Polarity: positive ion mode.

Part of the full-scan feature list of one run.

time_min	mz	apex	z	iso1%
15.22	674.655	2.1e1	-	-
15.22	533.491	1.6e1	-	-
15.22	109.523	1.0e1	-	-
15.23	536.517	3.6e1	-	-
15.23	618.597	3.1e1	-	-
15.24	510.506	4.4e1	-	-
15.24	562.531	3.6e1	-	-
15.24	549.519	1.7e1	-	-
15.24	500.517	1.0e1	-	-
15.25	142.992	4.2e1	-	-
15.25	546.503	3.2e1	-	-
15.25	568.574	2.5e1	-	-
15.25	534.512	2.5e1	-	-
15.25	482.466	2.2e1	-	-
15.25	684.626	1.5e1	-	-
15.25	656.620	1.3e1	-	-
15.26	566.572	4.0e1	-	-
15.26	146.984	3.0e1	-	-
15.26	597.622	1.6e1	-	-
15.26	185.989	1.4e1	-	-
15.26	492.467	1.4e1	-	-
15.26	102.132	1.9e1	-	-
15.26	542.215	1.8e1	-	-
15.26	527.555	1.4e1	-	-
15.26	556.501	1.1e1	-	-
15.27	550.530	4.4e1	-	-
15.27	604.594	3.1e1	-	-
15.27	512.523	3.1e1	-	-
15.27	593.582	2.2e1	-	-
15.27	686.656	1.8e1	-	-
15.27	603.580	1.4e1	-	-
15.27	111.450	8.1e0	-	-
15.28	453.793	3.6e1	-	-
15.28	520.491	3.2e1	-	-
15.28	338.344	2.8e1	-	-
15.28	551.534	2.6e1	-	-
15.28	156.994	2.1e1	-	-
15.28	532.487	2.0e1	-	-
15.29	245.885	4.5e1	-	-
15.29	284.911	4.2e1	-	-
15.29	165.992	3.7e1	-	-
15.29	590.562	3.1e1	-	-
15.29	610.623	3.0e1	-	-
15.29	103.958	1.9e1	-	-
15.30	510.502	3.6e1	-	-
15.30	676.677	2.0e1	-	-
15.30	313.916	1.9e1	-	-
15.30	504.457	1.8e1	-	-
15.30	641.583	1.5e1	-	-
15.30	101.967	1.4e1	-	-
15.30	519.470	1.4e1	-	-
15.30	124.967	1.1e1	-	-
15.31	536.526	4.1e1	-	-
15.31	284.917	3.9e1	-	-
15.31	622.620	3.4e1	-	-
15.31	100.958	2.0e1	-	-
15.31	579.577	2.0e1	-	-
15.31	518.480	1.9e1	-	-
15.31	555.556	1.6e1	-	-
15.31	589.552	1.2e1	-	-
15.31	147.952	1.2e1	-	-
15.31	616.588	2.9e1	-	-
15.31	672.635	2.0e1	-	-
15.31	117.966	2.0e1	-	-
15.32	576.562	3.9e1	-	-
15.32	534.503	2.9e1	-	-
15.32	256.920	2.5e1	-	-
15.32	542.555	2.3e1	-	-
15.32	637.658	2.1e1	-	-
15.32	667.705	1.0e1	-	-
15.32	108.514	9.1e0	-	-
15.33	598.496	1.7e1	-	-
15.33	665.682	1.3e1	-	-
15.33	111.280	8.1e0	-	-
15.34	508.494	2.9e1	-	-
15.34	543.208	2.4e1	-	-
15.34	700.674	1.6e1	-	-
15.34	690.691	1.5e1	-	-
15.34	570.466	9.4e0	-	-
15.34	639.143	8.1e0	-	-
15.35	541.215	4.6e1	-	-
15.35	610.629	3.2e1	-	-
15.35	560.523	3.0e1	-	-
15.35	660.645	3.0e1	-	-
15.35	338.340	2.6e1	-	-
15.35	182.195	1.2e1	-	-
15.35	215.895	1.1e1	-	-
15.35	458.478	9.1e0	-	-
15.36	522.503	3.8e1	-	-
15.36	674.658	3.0e1	-	-
15.36	496.489	2.8e1	-	-
15.36	637.642	2.3e1	-	-
15.36	498.509	2.2e1	-	-
15.36	621.603	2.0e1	-	-
15.36	639.669	1.3e1	-	-
15.36	507.466	1.3e1	-	-
15.36	113.515	1.2e1	-	-
15.37	595.607	2.2e1	-	-
15.37	102.095	1.6e1	-	-
15.37	706.708	1.5e1	-	-
15.37	513.526	1.5e1	-	-
15.37	596.609	3.7e1	-	-
15.37	606.604	3.7e1	-	-
15.37	467.282	3.4e1	-	-
15.37	512.514	2.6e1	-	-
15.37	286.911	2.2e1	-	-
15.37	103.960	2.1e1	-	-
15.37	535.504	2.1e1	-	-
15.38	526.532	3.7e1	-	-
15.38	508.480	3.3e1	-	-
15.38	618.597	3.1e1	-	-
15.38	533.493	1.3e1	-	-
15.39	165.995	3.0e1	-	-
15.39	113.519	1.9e1	-	-
15.39	561.521	1.9e1	-	-
15.40	314.284	3.5e1	-	-
15.40	602.570	2.9e1	-	-
15.40	575.544	2.0e1	-	-
15.40	629.590	1.3e1	-	-
15.41	610.618	2.8e1	-	-
15.41	114.020	2.1e1	-	-
15.42	508.273	4.2e1	-	-
15.42	594.598	4.0e1	-	-
15.42	496.474	3.2e1	-	-
15.42	534.521	2.9e1	-	-
15.42	625.655	1.8e1	-	-
15.42	600.564	1.7e1	-	-
15.42	182.192	1.5e1	-	-
15.42	494.819	1.3e1	-	-
15.42	580.583	4.5e1	1	59
15.42	568.575	3.9e1	-	-
15.42	572.514	1.9e1	-	-
15.42	256.911	1.6e1	-	-
15.42	598.523	1.6e1	-	-
15.43	549.518	2.8e1	-	-
15.43	677.674	1.8e1	-	-
15.43	102.509	1.5e1	-	-
15.43	273.175	1.2e1	-	-
15.44	634.630	4.1e1	-	-
15.44	522.503	3.9e1	-	-
15.44	648.636	3.6e1	-	-
15.44	630.594	2.7e1	-	-
15.44	603.570	2.4e1	-	-
15.44	100.960	2.2e1	-	-
15.44	670.622	1.6e1	-	-
15.44	530.477	1.5e1	-	-
15.45	620.621	4.5e1	-	-
15.45	548.518	3.7e1	-	-
15.45	142.991	3.2e1	-	-
15.45	588.542	3.1e1	-	-
15.45	520.499	2.6e1	-	-
15.46	588.552	3.2e1	-	-
15.46	597.628	2.2e1	-	-
15.46	101.969	1.5e1	-	-
15.46	700.670	1.5e1	-	-
15.46	669.606	9.1e0	-	-
15.47	605.581	2.8e1	-	-
15.47	662.658	2.5e1	-	-
15.47	642.608	2.0e1	-	-
15.48	636.639	4.0e1	-	-
15.48	543.206	2.5e1	-	-
15.48	532.493	2.4e1	-	-
15.48	591.570	2.4e1	-	-
15.48	525.521	1.8e1	-	-
15.48	480.452	1.7e1	-	-
15.48	171.153	1.0e1	-	-
15.48	186.985	4.0e1	-	-
15.48	498.494	2.6e1	-	-
15.48	561.510	2.0e1	-	-
15.48	684.648	1.6e1	-	-
15.48	702.703	1.3e1	-	-
15.48	158.980	1.2e1	-	-
15.49	593.588	3.4e1	-	-
15.49	632.612	3.4e1	-	-
15.49	146.983	3.2e1	-	-
15.49	589.553	2.1e1	-	-
15.50	101.511	4.3e1	-	-
15.50	576.556	4.2e1	-	-
15.50	540.553	4.2e1	-	-
15.50	534.506	3.8e1	-	-
15.50	560.528	3.1e1	-	-
15.50	639.670	1.5e1	-	-
15.50	507.471	1.3e1	-	-
15.50	182.196	1.2e1	-	-
15.50	557.589	9.1e0	-	-
15.50	108.515	8.8e0	-	-
15.51	607.604	2.2e1	-	-
15.51	137.966	1.3e1	-	-
15.52	574.539	3.2e1	-	-
15.52	658.637	2.5e1	-	-
15.52	577.567	2.5e1	-	-
15.52	637.654	2.3e1	-	-
15.52	523.506	2.1e1	-	-
15.52	541.569	1.6e1	-	-
15.52	528.563	1.6e1	-	-
15.52	656.614	1.1e1	-	-
15.52	188.985	1.0e1	-	-
15.53	620.610	4.5e1	-	-
15.53	284.919	3.2e1	-	-
15.53	630.593	2.5e1	-	-
15.53	573.522	1.7e1	-	-
15.53	529.263	1.3e1	-	-
15.53	109.517	8.1e0	-	-
15.53	186.984	4.0e1	-	-
15.53	494.464	2.2e1	-	-
15.53	635.627	2.2e1	-	-
15.53	468.446	2.0e1	-	-
15.53	673.666	1.3e1	-	-
15.54	145.957	4.5e1	-	-
15.54	562.546	3.9e1	-	-
15.54	602.557	2.8e1	-	-
15.54	583.598	2.4e1	-	-
15.54	651.673	1.8e1	-	-
15.54	686.661	1.8e1	-	-
15.54	117.964	1.7e1	-	-
15.54	215.133	9.1e0	-	-
15.55	548.531	3.9e1	-	-
15.55	498.505	2.9e1	-	-
15.55	674.661	2.2e1	-	-
15.55	110.020	1.9e1	-	-
15.55	302.900	1.4e1	-	-
15.56	540.561	4.3e1	-	-
15.56	520.482	2.8e1	-	-
15.56	664.685	2.6e1	-	-
15.56	672.649	2.4e1	-	-
15.56	525.527	1.9e1	-	-
15.56	584.622	1.5e1	-	-
15.56	302.906	1.4e1	-	-
15.56	171.156	1.1e1	-	-
15.57	590.564	4.4e1	-	-
15.57	622.638	4.2e1	-	-
15.57	632.620	3.9e1	-	-
15.57	634.623	3.8e1	-	-
15.57	633.602	2.0e1	-	-
15.57	494.805	1.5e1	-	-
15.57	663.673	1.5e1	-	-
15.58	605.590	3.3e1	-	-
15.58	650.662	3.2e1	-	-
15.58	496.491	3.0e1	1	37
15.58	114.016	2.7e1	-	-
15.58	535.503	2.0e1	-	-
15.58	519.471	1.2e1	-	-
15.59	522.514	4.3e1	-	-
15.59	588.552	3.2e1	-	-
15.59	165.992	2.5e1	-	-
15.59	575.536	2.3e1	-	-
15.59	453.788	2.1e1	-	-
15.59	103.956	2.1e1	-	-
15.59	661.647	1.7e1	-	-
15.59	664.666	3.4e1	-	-
15.59	101.508	3.4e1	-	-
15.59	593.593	3.3e1	-	-
15.59	579.567	2.8e1	-	-
15.59	541.560	2.2e1	-	-
15.59	670.630	2.1e1	-	-
15.59	492.458	1.7e1	-	-
15.59	154.974	1.1e1	-	-
15.59	465.269	1.1e1	-	-
15.60	570.603	2.1e1	-	-
15.60	385.360	1.8e1	-	-
15.60	677.658	1.7e1	-	-
15.61	604.587	3.5e1	-	-
15.61	537.530	2.5e1	-	-
15.61	583.614	2.1e1	-	-
15.61	635.644	2.0e1	-	-
15.61	547.515	1.9e1	-	-
15.61	715.201	1.6e1	-	-
15.61	679.685	1.5e1	-	-
15.62	551.539	3.4e1	-	-
15.62	630.610	2.9e1	-	-
15.62	146.983	2.7e1	-	-
15.62	136.028	2.4e1	-	-
15.62	495.475	1.4e1	-	-
15.62	102.507	9.2e0	-	-
15.63	480.459	1.8e1	-	-
15.63	927.248	1.3e1	-	-
15.64	498.501	3.0e1	-	-
15.64	563.533	2.6e1	-	-
15.64	178.995	8.1e0	-	-
15.64	646.632	3.2e1	-	-
15.64	664.676	2.9e1	-	-
15.64	642.582	2.3e1	-	-
15.64	704.701	1.7e1	-	-
15.64	286.913	1.7e1	-	-
15.64	224.997	9.1e0	-	-
15.64	185.994	8.1e0	-	-
15.65	115.967	3.3e1	-	-
15.65	553.553	2.8e1	-	-
15.65	644.626	2.7e1	-	-
15.65	621.611	2.6e1	-	-
15.65	100.957	1.4e1	-	-
15.66	588.544	4.1e1	-	-
15.66	574.529	3.7e1	-	-
15.66	577.555	3.5e1	-	-
15.66	526.533	3.4e1	-	-
15.66	560.510	3.3e1	-	-
15.66	546.498	3.2e1	-	-
15.66	639.656	2.7e1	-	-
15.66	494.472	2.3e1	-	-
15.67	622.618	4.5e1	-	-
15.67	582.587	4.1e1	-	-
15.67	520.488	2.3e1	-	-
15.67	527.544	2.0e1	-	-
15.67	301.147	1.2e1	-	-
15.67	137.968	1.2e1	-	-
15.67	273.170	1.1e1	-	-
15.68	508.495	4.6e1	-	-
15.68	646.622	3.5e1	-	-
15.68	628.589	2.4e1	-	-
15.68	182.195	2.0e1	-	-
15.68	507.467	1.7e1	-	-
15.68	687.672	1.3e1	-	-
15.69	534.502	3.9e1	-	-
15.69	595.596	2.8e1	-	-
15.69	631.600	2.1e1	-	-
15.69	587.532	2.0e1	-	-
15.69	171.149	1.2e1	-	-
15.69	284.914	3.2e1	-	-
15.69	593.587	3.0e1	-	-
15.69	652.662	2.5e1	-	-
15.69	165.995	2.2e1	-	-
15.69	483.496	6.1e0	-	-
15.70	223.992	3.9e1	-	-
15.70	674.662	3.6e1	-	-
15.70	625.641	2.6e1	-	-
15.70	467.284	1.9e1	-	-
15.70	482.484	1.7e1	-	-
15.70	575.543	1.4e1	-	-
15.70	486.506	1.2e1	-	-
15.70	474.397	6.1e0	-	-
15.71	638.657	3.4e1	-	-
15.71	510.499	3.4e1	-	-
15.71	842.530	2.4e1	-	-
15.71	928.232	1.3e1	-	-
15.71	149.025	1.3e1	-	-
15.71	102.090	1.1e1	-	-
15.72	582.601	4.5e1	-	-
15.72	539.532	3.0e1	-	-
15.72	532.484	2.7e1	-	-
15.72	589.561	2.7e1	-	-
15.72	549.508	2.4e1	-	-
15.72	136.027	2.1e1	-	-
15.72	651.659	1.8e1	-	-
15.72	670.630	1.6e1	-	-
15.72	493.439	8.1e0	-	-
15.73	591.571	3.1e1	-	-
15.74	648.640	4.4e1	-	-
15.74	577.560	3.5e1	-	-
15.74	690.701	3.0e1	-	-
15.74	666.683	2.5e1	-	-
15.74	138.982	2.1e1	-	-
15.74	786.523	2.0e1	-	-
15.74	453.790	2.0e1	-	-
15.75	610.638	4.2e1	-	-
15.75	496.501	3.5e1	-	-
15.75	506.478	2.0e1	-	-
15.75	540.559	4.5e1	-	-
15.75	664.675	2.9e1	-	-
15.75	567.560	2.7e1	-	-
15.75	686.648	2.1e1	-	-
15.75	102.506	8.6e0	-	-
15.76	662.646	3.2e1	-	-
15.76	690.687	2.5e1	-	-
15.76	617.591	2.3e1	-	-
15.76	647.623	2.1e1	-	-
15.76	742.685	1.2e1	-	-
15.76	156.994	1.1e1	-	-
15.77	100.014	3.4e1	-	-
15.77	512.521	3.3e1	-	-
15.77	525.524	2.1e1	-	-
15.77	656.620	1.8e1	-	-
15.78	602.570	4.6e1	-	-
15.78	563.539	2.8e1	-	-
15.78	136.024	2.7e1	-	-
15.78	686.664	2.1e1	-	-
15.78	407.335	1.2e1	-	-
15.79	664.656	4.2e1	-	-
15.79	660.644	3.7e1	-	-
15.79	510.509	3.6e1	-	-
15.79	688.685	2.4e1	-	-
15.79	384.354	2.3e1	-	-
15.79	541.552	1.9e1	-	-
15.80	624.633	4.6e1	-	-
15.80	649.633	3.1e1	-	-
15.80	572.518	3.1e1	-	-
15.80	589.563	2.2e1	-	-
15.80	523.505	2.1e1	-	-
15.80	676.673	3.9e1	-	-
15.80	553.556	3.4e1	-	-
15.80	591.563	3.2e1	-	-
15.80	575.533	2.8e1	-	-
15.80	511.503	1.8e1	-	-
15.80	556.583	1.7e1	-	-
15.80	500.522	1.4e1	-	-
15.80	689.662	1.3e1	-	-
15.81	406.335	3.2e1	-	-
15.81	186.982	3.1e1	-	-
15.81	525.514	1.9e1	-	-
15.81	698.644	1.9e1	-	-
15.82	658.631	3.9e1	-	-
